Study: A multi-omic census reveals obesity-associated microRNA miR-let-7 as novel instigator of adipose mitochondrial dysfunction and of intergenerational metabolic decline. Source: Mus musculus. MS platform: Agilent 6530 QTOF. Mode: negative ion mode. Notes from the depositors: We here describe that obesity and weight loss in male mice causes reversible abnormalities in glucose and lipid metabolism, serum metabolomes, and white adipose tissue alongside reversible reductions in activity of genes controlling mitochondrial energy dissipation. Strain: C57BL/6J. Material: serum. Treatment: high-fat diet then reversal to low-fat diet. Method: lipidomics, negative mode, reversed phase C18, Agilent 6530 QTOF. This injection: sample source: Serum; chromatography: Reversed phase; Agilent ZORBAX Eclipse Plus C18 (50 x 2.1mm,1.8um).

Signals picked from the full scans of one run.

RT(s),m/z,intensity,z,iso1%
670,520.907,2.1e3,-,-
670,179.058,1.8e3,-,-
670,769.002,1.2e3,-,-
670,684.983,1.5e3,-,-
670,686.998,1.2e3,-,-
671,240.097,2.1e3,-,-
671,363.249,1.8e3,-,-
671,403.118,1.6e3,-,-
671,367.356,1.6e3,-,-
671,397.226,1.5e3,-,-
671,219.009,1.3e3,-,-
671,353.203,2.5e3,-,-
671,227.200,1.8e3,-,-
671,378.097,1.3e3,-,-
671,297.149,1.2e3,-,-
671,212.096,1.2e3,-,-
671,306.218,1.1e3,-,-
671,335.217,1.1e3,-,-
672,337.230,2.5e3,-,-
672,359.184,1.3e3,-,-
672,793.004,1.1e3,-,-
672,376.101,3.0e3,-,-
672,446.202,2.4e3,-,-
672,423.134,1.7e3,-,-
672,777.009,1.6e3,-,-
672,238.998,1.5e3,-,-
672,489.285,1.5e3,-,-
672,776.614,1.4e3,-,-
672,581.392,1.2e3,-,-
672,419.235,1.2e3,-,-
673,240.978,1.9e3,-,-
673,269.245,1.7e3,-,-
673,101.018,1.6e3,-,-
673,292.200,1.3e3,-,-
673,441.253,1.3e3,-,-
673,299.191,1.2e3,-,-
673,379.087,1.1e3,-,-
673,693.005,1.1e3,-,-
673,282.251,2.5e3,-,-
673,138.021,1.3e3,-,-
673,381.371,1.1e3,-,-
674,309.173,3.2e3,1,22
674,203.098,1.2e3,-,-
674,415.304,1.1e3,-,-
674,520.951,1.9e3,-,-
674,233.030,1.6e3,-,-
674,440.997,1.5e3,-,-
674,195.084,1.2e3,-,-
674,198.035,1.2e3,-,-
674,472.012,1.2e3,-,-
674,377.095,1.2e3,-,-
675,531.000,1.8e3,-,-
675,241.215,1.6e3,-,-
675,387.200,2.5e3,-,-
675,375.178,1.7e3,-,-
675,274.962,1.4e3,-,-
675,192.959,1.3e3,-,-
676,311.168,3.0e3,-,-
676,381.166,1.3e3,-,-
676,203.029,1.9e3,-,-
676,474.401,1.3e3,-,-
676,378.103,1.1e3,-,-
676,203.102,1.1e3,-,-
677,219.005,1.5e3,-,-
677,340.122,1.4e3,-,-
677,139.006,1.3e3,-,-
677,142.115,1.3e3,-,-
677,848.993,1.1e3,-,-
677,446.202,2.7e3,1,27
677,339.198,1.5e3,-,-
677,663.023,1.4e3,-,-
678,217.121,2.6e3,-,-
678,113.987,1.6e3,-,-
678,294.181,1.4e3,-,-
678,396.984,1.4e3,-,-
678,745.014,1.2e3,-,-
678,319.229,2.5e3,-,-
678,421.156,2.4e3,-,-
678,101.019,1.6e3,-,-
679,121.030,3.0e3,-,-
679,365.029,2.7e3,-,-
679,159.077,2.5e3,-,-
679,401.135,1.5e3,-,-
679,297.149,1.5e3,-,-
679,373.200,1.4e3,-,-
679,469.205,1.7e3,-,-
679,352.213,1.7e3,-,-
679,365.265,1.5e3,-,-
679,378.099,1.2e3,-,-
680,269.243,1.8e3,-,-
680,339.201,1.4e3,-,-
680,197.961,1.1e3,-,-
680,466.308,2.8e3,-,-
680,325.183,2.5e3,-,-
680,531.467,1.9e3,-,-
680,220.998,1.9e3,-,-
680,449.004,1.9e3,-,-
680,284.266,1.6e3,-,-
680,181.071,1.4e3,-,-
680,650.992,1.2e3,-,-
